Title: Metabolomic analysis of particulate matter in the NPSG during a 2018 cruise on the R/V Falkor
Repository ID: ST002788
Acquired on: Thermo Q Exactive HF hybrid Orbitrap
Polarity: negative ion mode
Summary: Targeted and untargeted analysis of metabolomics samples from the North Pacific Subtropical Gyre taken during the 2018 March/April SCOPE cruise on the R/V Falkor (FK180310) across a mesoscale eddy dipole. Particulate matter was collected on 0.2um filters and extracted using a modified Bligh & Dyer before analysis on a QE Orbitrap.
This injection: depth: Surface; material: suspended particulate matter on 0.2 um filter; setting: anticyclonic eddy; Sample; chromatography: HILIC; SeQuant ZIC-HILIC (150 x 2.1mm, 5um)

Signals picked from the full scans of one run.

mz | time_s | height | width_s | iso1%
121.051 | 321 | 4.1e5 | 7 | -
130.040 | 321 | 3.9e5 | 6 | -
131.035 | 321 | 3.8e5 | 6 | -
148.051 | 321 | 3.7e5 | 10 | -
118.040 | 321 | 3.3e5 | 10 | -
133.051 | 321 | 2.6e5 | 8 | -
162.066 | 321 | 2.4e5 | 7 | -
144.056 | 321 | 1.2e5 | 11 | -
60.979 | 321 | 1.1e5 | 6 | -
99.019 | 321 | 9.6e4 | 10 | -
199.061 | 321 | 8.9e4 | 18 | -
122.035 | 322 | 1.3e5 | 15 | -
186.078 | 322 | 1.5e5 | 25 | -
138.066 | 322 | 1.3e5 | 6 | -
311.169 | 322 | 1.1e5 | 24 | -
189.113 | 322 | 1.0e5 | 24 | -
150.055 | 322 | 8.7e4 | 14 | -
90.027 | 322 | 7.3e4 | 4 | -
110.035 | 323 | 1.9e5 | 10 | -
239.140 | 323 | 1.1e5 | 36 | -
365.182 | 324 | 1.2e5 | 16 | -
78.918 | 325 | 1.2e5 | 11 | -
60.870 | 326 | 5.4e5 | 15 | -
111.044 | 326 | 1.4e5 | 14 | -
290.133 | 326 | 1.1e5 | 9 | -
155.107 | 326 | 1.1e5 | 6 | -
194.905 | 326 | 7.5e4 | 7 | -
114.935 | 327 | 5.1e5 | 35 | -
214.081 | 327 | 8.4e4 | 9 | -
61.036 | 328 | 2.0e5 | 4 | -
373.187 | 328 | 1.5e5 | 42 | -
225.113 | 329 | 9.6e4 | 17 | -
334.160 | 330 | 1.1e5 | 18 | -
166.050 | 330 | 9.8e4 | 7 | -
117.055 | 331 | 1.2e5 | 71 | -
123.044 | 331 | 1.1e5 | 29 | -
215.074 | 331 | 1.1e5 | 12 | -
261.135 | 332 | 1.4e5 | 45 | -
200.173 | 332 | 1.2e5 | 31 | -
136.051 | 332 | 3.5e5 | 9 | -
65.997 | 332 | 2.9e5 | 35 | -
111.019 | 332 | 1.4e5 | 15 | -
283.119 | 332 | 1.2e5 | 13 | -
145.051 | 333 | 6.7e5 | 6 | -
82.040 | 333 | 6.5e5 | 4 | -
65.013 | 333 | 6.2e5 | 7 | -
92.024 | 333 | 5.8e5 | 9 | -
120.056 | 333 | 5.6e5 | 6 | -
68.013 | 333 | 5.2e5 | 9 | -
148.051 | 333 | 4.7e5 | 4 | -
121.051 | 333 | 4.7e5 | 6 | -
150.066 | 333 | 4.4e5 | 5 | -
163.062 | 333 | 4.2e5 | 8 | -
110.035 | 333 | 4.1e5 | 5 | -
130.040 | 333 | 4.0e5 | 7 | -
81.045 | 333 | 4.0e5 | 7 | -
105.045 | 333 | 4.0e5 | 13 | -
134.035 | 333 | 3.8e5 | 7 | -
118.040 | 333 | 3.6e5 | 9 | -
157.051 | 333 | 3.6e5 | 8 | -
123.055 | 333 | 3.5e5 | 11 | -
171.067 | 333 | 3.1e5 | 8 | -
133.051 | 333 | 3.1e5 | 5 | -
122.035 | 333 | 3.0e5 | 4 | -
111.055 | 333 | 2.8e5 | 7 | -
107.024 | 333 | 2.7e5 | 6 | -
186.078 | 333 | 2.7e5 | 9 | -
124.051 | 333 | 2.5e5 | 9 | -
95.024 | 333 | 2.4e5 | 6 | -
144.056 | 333 | 2.4e5 | 5 | -
138.066 | 333 | 2.3e5 | 7 | -
146.072 | 333 | 2.1e5 | 5 | -
119.034 | 333 | 1.9e5 | 14 | -
108.019 | 333 | 1.9e5 | 7 | -
125.035 | 333 | 1.8e5 | 6 | -
198.078 | 333 | 1.8e5 | 7 | -
60.979 | 333 | 1.7e5 | 14 | -
134.071 | 333 | 1.6e5 | 6 | -
290.133 | 333 | 1.5e5 | 20 | -
293.125 | 333 | 1.1e5 | 14 | -
359.171 | 333 | 1.0e5 | 6 | -
93.008 | 333 | 1.0e5 | 14 | -
86.024 | 334 | 3.8e5 | 10 | -
61.027 | 334 | 2.7e5 | 10 | -
82.029 | 335 | 5.0e5 | 9 | -
114.019 | 335 | 2.4e5 | 13 | -
61.009 | 335 | 2.1e5 | 13 | -
336.328 | 335 | 1.7e5 | 60 | -
101.034 | 335 | 1.6e5 | 45 | -
301.130 | 335 | 1.5e5 | 34 | -
60.978 | 335 | 1.5e5 | 10 | -
100.039 | 335 | 1.3e5 | 11 | -
393.214 | 336 | 1.2e5 | 41 | -
227.092 | 337 | 1.4e5 | 126 | -
449.240 | 337 | 1.1e5 | 29 | -
227.365 | 338 | 1.9e5 | 48 | -
205.108 | 338 | 1.2e5 | 18 | -
167.071 | 338 | 1.0e5 | 9 | -
214.081 | 338 | 8.9e4 | 11 | -
315.182 | 338 | 8.4e4 | 11 | -
225.113 | 338 | 7.7e4 | 4 | -
122.060 | 339 | 1.0e5 | 25 | -
185.118 | 339 | 1.0e5 | 12 | -
96.984 | 339 | 6.7e4 | 14 | -
172.976 | 340 | 9.9e4 | 13 | -
287.150 | 340 | 9.7e4 | 12 | -
333.156 | 341 | 4.7e5 | 51 | -
235.119 | 341 | 3.2e5 | 77 | -
60.974 | 341 | 1.8e5 | 10 | -
299.114 | 341 | 1.3e5 | 59 | -
203.056 | 341 | 1.0e5 | 4 | -
255.124 | 341 | 7.7e4 | 10 | -
177.076 | 341 | 5.0e5 | 74 | -
219.124 | 341 | 3.5e5 | 15 | -
247.119 | 341 | 1.7e5 | 71 | -
293.161 | 341 | 1.5e5 | 23 | -
121.065 | 341 | 7.3e4 | 11 | -
161.081 | 342 | 6.0e5 | 274 | -
116.071 | 342 | 3.7e5 | 17 | -
405.213 | 342 | 1.7e5 | 31 | -
331.140 | 342 | 1.4e5 | 58 | -
387.203 | 342 | 1.1e5 | 8 | -
231.124 | 343 | 9.2e4 | 5 | -
178.072 | 346 | 3.9e5 | 21 | -
131.083 | 346 | 1.6e5 | 20 | -
243.160 | 346 | 1.2e5 | 9 | -
60.870 | 347 | 6.2e5 | 12 | -
61.017 | 347 | 6.2e5 | 18 | -
291.145 | 347 | 3.5e5 | 96 | -
137.940 | 347 | 1.2e5 | 33 | -
285.135 | 347 | 1.2e5 | 31 | -
219.087 | 348 | 5.1e5 | 150 | -
80.916 | 348 | 1.3e5 | 67 | -
349.187 | 348 | 1.2e5 | 24 | -
75.008 | 349 | 1.7e5 | 25 | -
257.140 | 349 | 1.6e5 | 121 | -
267.074 | 350 | 2.3e5 | 22 | -
61.010 | 350 | 1.8e5 | 18 | -
389.182 | 350 | 1.4e5 | 20 | -
150.055 | 350 | 6.5e4 | 4 | -
261.135 | 350 | 1.4e5 | 44 | -
61.005 | 352 | 1.7e5 | 8 | -
125.035 | 352 | 1.0e5 | 10 | -
213.073 | 352 | 8.8e4 | 14 | -
138.066 | 352 | 1.5e5 | 14 | -
245.140 | 352 | 1.5e5 | 56 | -
60.974 | 352 | 1.5e5 | 14 | -
231.124 | 353 | 1.1e5 | 10 | -
227.366 | 354 | 1.9e5 | 22 | -
61.009 | 354 | 1.2e5 | 7 | -
80.011 | 354 | 1.2e5 | 33 | -
114.935 | 355 | 5.0e5 | 70 | -
162.041 | 355 | 1.4e5 | 23 | -
127.075 | 355 | 1.1e5 | 11 | -
449.240 | 355 | 9.4e4 | 5 | -
123.044 | 355 | 7.6e4 | 15 | -
260.122 | 356 | 9.2e4 | 6 | -
147.066 | 357 | 1.0e5 | 20 | -
293.161 | 357 | 8.6e4 | 7 | -
293.125 | 358 | 9.0e4 | 16 | -
65.013 | 359 | 3.7e5 | 15 | -
92.024 | 359 | 3.4e5 | 5 | -
133.051 | 359 | 1.9e5 | 13 | -
122.035 | 359 | 1.5e5 | 7 | -
111.019 | 359 | 1.5e5 | 8 | -
144.056 | 359 | 1.3e5 | 9 | -
146.071 | 359 | 1.1e5 | 10 | -
405.213 | 359 | 1.1e5 | 22 | -
225.113 | 359 | 9.4e4 | 7 | -
96.976 | 360 | 3.1e5 | 27 | -
61.027 | 360 | 2.7e5 | 25 | -
63.999 | 360 | 1.3e5 | 7 | -
111.044 | 360 | 1.2e5 | 8 | -
247.082 | 360 | 9.6e4 | 22 | -
199.134 | 361 | 1.3e5 | 19 | -
227.201 | 361 | 1.2e5 | 63 | -
60.967 | 362 | 6.2e5 | 6 | -
139.016 | 362 | 3.1e5 | 21 | -
124.051 | 362 | 1.6e5 | 19 | -
283.119 | 362 | 1.2e5 | 8 | -
80.964 | 362 | 3.4e5 | 30 | -
84.008 | 362 | 1.5e5 | 171 | -
227.363 | 363 | 1.9e5 | 23 | -
157.086 | 364 | 1.3e5 | 93 | -
151.062 | 365 | 1.9e5 | 20 | -
109.005 | 365 | 1.2e5 | 10 | -
239.140 | 365 | 1.2e5 | 9 | -
215.129 | 366 | 7.2e4 | 6 | -
61.027 | 367 | 2.4e5 | 11 | -
290.133 | 367 | 1.4e5 | 15 | -
124.998 | 367 | 1.3e5 | 49 | -
215.165 | 367 | 1.1e5 | 51 | -
60.870 | 368 | 5.6e5 | 8 | -
166.050 | 368 | 1.2e5 | 20 | -
61.017 | 369 | 5.4e5 | 13 | -
301.166 | 369 | 1.2e5 | 12 | -
205.108 | 369 | 9.1e4 | 11 | -
111.044 | 369 | 9.1e4 | 8 | -
133.051 | 371 | 1.1e5 | 5 | -
345.156 | 371 | 1.1e5 | 7 | -
99.019 | 371 | 7.9e4 | 11 | -
287.114 | 372 | 1.8e5 | 22 | -
95.024 | 372 | 1.1e5 | 6 | -
235.082 | 373 | 1.7e5 | 71 | -
329.161 | 373 | 1.5e5 | 4 | -
60.978 | 373 | 1.6e5 | 23 | -
261.098 | 373 | 1.2e5 | 34 | -
245.139 | 373 | 1.2e5 | 5 | -
157.015 | 373 | 1.2e5 | 4 | -
148.961 | 373 | 9.9e4 | 10 | -
213.113 | 373 | 7.5e4 | 6 | -
60.870 | 374 | 5.6e5 | 9 | -
60.974 | 374 | 1.7e5 | 19 | -
166.050 | 374 | 1.1e5 | 9 | -
363.167 | 374 | 1.1e5 | 15 | -
200.173 | 375 | 9.5e4 | 11 | -
125.035 | 376 | 1.5e5 | 11 | -
83.049 | 376 | 1.4e5 | 60 | -
124.998 | 376 | 1.1e5 | 10 | -
117.055 | 377 | 1.5e5 | 17 | -
203.082 | 378 | 3.4e5 | 18 | -
136.039 | 378 | 2.4e5 | 16 | -
80.011 | 378 | 1.5e5 | 12 | -
375.203 | 378 | 1.3e5 | 16 | -
96.984 | 378 | 7.7e4 | 9 | -
129.055 | 379 | 4.9e5 | 261 | -
186.078 | 380 | 1.8e5 | 15 | -
92.024 | 381 | 4.3e5 | 4 | -
65.013 | 381 | 4.3e5 | 5 | -
82.029 | 381 | 3.9e5 | 5 | -
68.013 | 381 | 3.9e5 | 5 | -
82.040 | 381 | 3.6e5 | 5 | -
65.997 | 381 | 2.9e5 | 33 | -
157.051 | 381 | 2.7e5 | 5 | -
95.024 | 381 | 2.2e5 | 18 | -
111.019 | 381 | 1.6e5 | 7 | -
108.056 | 381 | 1.6e5 | 8 | -
101.034 | 381 | 1.5e5 | 34 | -
162.067 | 381 | 1.2e5 | 6 | -
61.017 | 382 | 5.4e5 | 10 | -
154.947 | 382 | 2.1e5 | 42 | -
203.056 | 382 | 1.4e5 | 37 | -
123.044 | 382 | 9.3e4 | 21 | -
247.082 | 382 | 8.6e4 | 4 | -
111.044 | 383 | 1.3e5 | 16 | -
194.905 | 384 | 1.7e5 | 75 | -
180.958 | 384 | 1.2e5 | 6 | -
151.039 | 384 | 1.1e5 | 7 | -
154.087 | 384 | 6.8e4 | 7 | -
60.870 | 385 | 4.7e5 | 13 | -
130.040 | 385 | 3.8e5 | 13 | -
278.133 | 385 | 1.5e5 | 29 | -
60.016 | 385 | 1.3e5 | 14 | -
329.161 | 386 | 1.2e5 | 5 | -
150.055 | 386 | 1.1e5 | 26 | -
131.035 | 387 | 4.9e5 | 8 | -
120.056 | 387 | 4.9e5 | 16 | -
121.051 | 387 | 4.2e5 | 13 | -
123.055 | 387 | 3.7e5 | 16 | -
157.051 | 387 | 3.5e5 | 5 | -
122.035 | 387 | 2.7e5 | 9 | -
163.062 | 387 | 2.7e5 | 20 | -
146.071 | 387 | 2.3e5 | 10 | -
191.092 | 387 | 1.7e5 | 34 | -
172.976 | 387 | 1.3e5 | 33 | -
260.122 | 387 | 1.3e5 | 10 | -
261.134 | 387 | 1.2e5 | 7 | -
157.015 | 387 | 7.3e4 | 10 | -
293.176 | 388 | 1.4e5 | 28 | -
99.019 | 389 | 1.2e5 | 12 | -
227.092 | 389 | 1.2e5 | 16 | -
75.008 | 390 | 1.6e5 | 36 | -
242.078 | 390 | 1.3e5 | 13 | -
105.045 | 391 | 4.2e5 | 12 | -
148.051 | 391 | 3.7e5 | 13 | -
150.066 | 391 | 3.4e5 | 8 | -
136.051 | 391 | 3.1e5 | 11 | -
186.078 | 391 | 2.7e5 | 9 | -
65.013 | 391 | 2.6e5 | 9 | -
147.066 | 391 | 2.2e5 | 15 | -
144.056 | 391 | 1.9e5 | 12 | -
107.024 | 391 | 1.8e5 | 29 | -
114.019 | 391 | 1.7e5 | 11 | -
137.940 | 391 | 1.4e5 | 20 | -
245.139 | 391 | 1.4e5 | 28 | -
122.060 | 391 | 1.1e5 | 21 | -
172.957 | 392 | 4.6e5 | 91 | -
560.876 | 392 | 1.9e5 | 41 | -
331.140 | 392 | 1.2e5 | 21 | -
247.082 | 392 | 1.1e5 | 7 | -
185.118 | 392 | 9.6e4 | 9 | -
135.944 | 393 | 3.0e5 | 168 | -
213.073 | 393 | 9.6e4 | 9 | -
299.150 | 394 | 1.3e5 | 25 | -
80.011 | 394 | 1.2e5 | 13 | -
285.135 | 394 | 9.3e4 | 8 | -
325.185 | 394 | 8.6e4 | 6 | -
92.024 | 395 | 3.7e5 | 12 | -
60.947 | 395 | 3.0e5 | 29 | -
110.035 | 395 | 2.6e5 | 3 | -
61.036 | 395 | 2.5e5 | 6 | -
111.055 | 395 | 2.0e5 | 29 | -
103.039 | 396 | 1.4e5 | 103 | -
168.004 | 398 | 2.3e5 | 56 | -
227.362 | 398 | 1.9e5 | 16 | -
117.055 | 398 | 1.3e5 | 38 | -
231.124 | 398 | 8.8e4 | 6 | -
172.023 | 399 | 1.0e5 | 10 | -
60.978 | 400 | 1.6e5 | 17 | -
61.005 | 400 | 1.5e5 | 6 | -
61.027 | 401 | 3.1e5 | 30 | -
203.056 | 401 | 1.1e5 | 22 | -
137.035 | 401 | 1.0e5 | 5 | -
124.998 | 401 | 9.5e4 | 23 | -
133.015 | 403 | 1.9e5 | 16 | -
190.022 | 403 | 1.5e5 | 16 | -
95.024 | 403 | 1.4e5 | 14 | -
61.017 | 404 | 2.7e5 | 13 | -
60.974 | 404 | 2.1e5 | 52 | -
136.012 | 404 | 1.1e5 | 12 | -
114.019 | 404 | 1.1e5 | 14 | -
61.027 | 405 | 2.2e5 | 14 | -
61.009 | 406 | 2.1e5 | 44 | -
110.035 | 406 | 1.2e5 | 13 | -
363.166 | 406 | 1.0e5 | 8 | -
198.078 | 406 | 1.5e5 | 6 | -
247.082 | 406 | 1.3e5 | 16 | -
155.999 | 406 | 1.0e5 | 14 | -
99.019 | 406 | 1.0e5 | 10 | -
166.050 | 406 | 9.8e4 | 6 | -
60.870 | 407 | 6.0e5 | 9 | -
130.040 | 407 | 4.9e5 | 5 | -
120.056 | 407 | 4.7e5 | 9 | -
121.051 | 407 | 4.1e5 | 14 | -
118.040 | 407 | 3.5e5 | 6 | -
133.051 | 407 | 2.7e5 | 7 | -
144.056 | 407 | 1.6e5 | 10 | -
171.138 | 407 | 1.5e5 | 28 | -
102.055 | 407 | 1.1e5 | 26 | -
389.182 | 407 | 1.1e5 | 10 | -
261.134 | 407 | 1.0e5 | 9 | -
119.034 | 407 | 9.9e4 | 9 | -
122.060 | 407 | 7.7e4 | 5 | -
60.957 | 409 | 3.1e5 | 26 | -
136.051 | 409 | 3.1e5 | 11 | -
107.024 | 409 | 1.9e5 | 22 | -
122.035 | 409 | 1.7e5 | 16 | -
235.082 | 409 | 1.3e5 | 43 | -
216.089 | 409 | 8.4e4 | 5 | -
75.008 | 410 | 1.6e5 | 50 | -
227.092 | 410 | 9.5e4 | 14 | -
124.051 | 411 | 1.9e5 | 8 | -
249.098 | 411 | 1.4e5 | 28 | -
315.146 | 411 | 1.2e5 | 11 | -
299.150 | 411 | 1.0e5 | 20 | -
87.008 | 412 | 4.3e5 | 66 | -
173.082 | 412 | 2.7e5 | 14 | -
261.098 | 412 | 1.0e5 | 22 | -
227.129 | 412 | 1.0e5 | 5 | -
243.087 | 412 | 9.5e4 | 15 | -
301.130 | 412 | 9.4e4 | 18 | -
137.035 | 413 | 1.1e5 | 9 | -
278.133 | 413 | 1.0e5 | 6 | -
227.363 | 414 | 2.0e5 | 26 | -
227.358 | 415 | 1.8e5 | 22 | -
293.176 | 415 | 1.4e5 | 8 | -
90.009 | 416 | 1.8e5 | 12 | -
144.056 | 416 | 1.1e5 | 5 | -
287.114 | 416 | 1.1e5 | 7 | -
311.169 | 416 | 1.3e5 | 69 | -
61.006 | 416 | 1.2e5 | 5 | -
137.940 | 416 | 1.2e5 | 29 | -
227.129 | 417 | 1.3e5 | 8 | -
96.056 | 418 | 1.0e5 | 11 | -
127.075 | 419 | 1.1e5 | 5 | -
185.154 | 420 | 1.3e5 | 29 | -
166.050 | 420 | 9.6e4 | 5 | -
245.139 | 420 | 8.7e4 | 6 | -
105.935 | 421 | 1.0e5 | 20 | -
125.060 | 421 | 8.2e4 | 9 | -
60.974 | 422 | 1.6e5 | 5 | -
172.976 | 422 | 1.6e5 | 27 | -
305.125 | 422 | 1.2e5 | 14 | -
257.140 | 423 | 1.1e5 | 18 | -
123.901 | 424 | 2.0e5 | 28 | -
61.010 | 424 | 1.9e5 | 18 | -
229.144 | 424 | 1.1e5 | 17 | -
114.935 | 425 | 4.9e5 | 53 | -
124.121 | 425 | 1.9e5 | 15 | -
64.000 | 425 | 1.8e5 | 7 | -
157.086 | 425 | 9.6e4 | 10 | -
190.974 | 426 | 1.9e5 | 40 | -
116.071 | 426 | 1.8e5 | 20 | -
120.056 | 427 | 5.8e5 | 5 | -
131.035 | 427 | 5.7e5 | 6 | -
171.067 | 427 | 5.1e5 | 6 | -
121.051 | 427 | 5.0e5 | 10 | -
157.051 | 427 | 4.9e5 | 5 | -
118.040 | 427 | 4.9e5 | 4 | -
134.035 | 427 | 4.8e5 | 7 | -
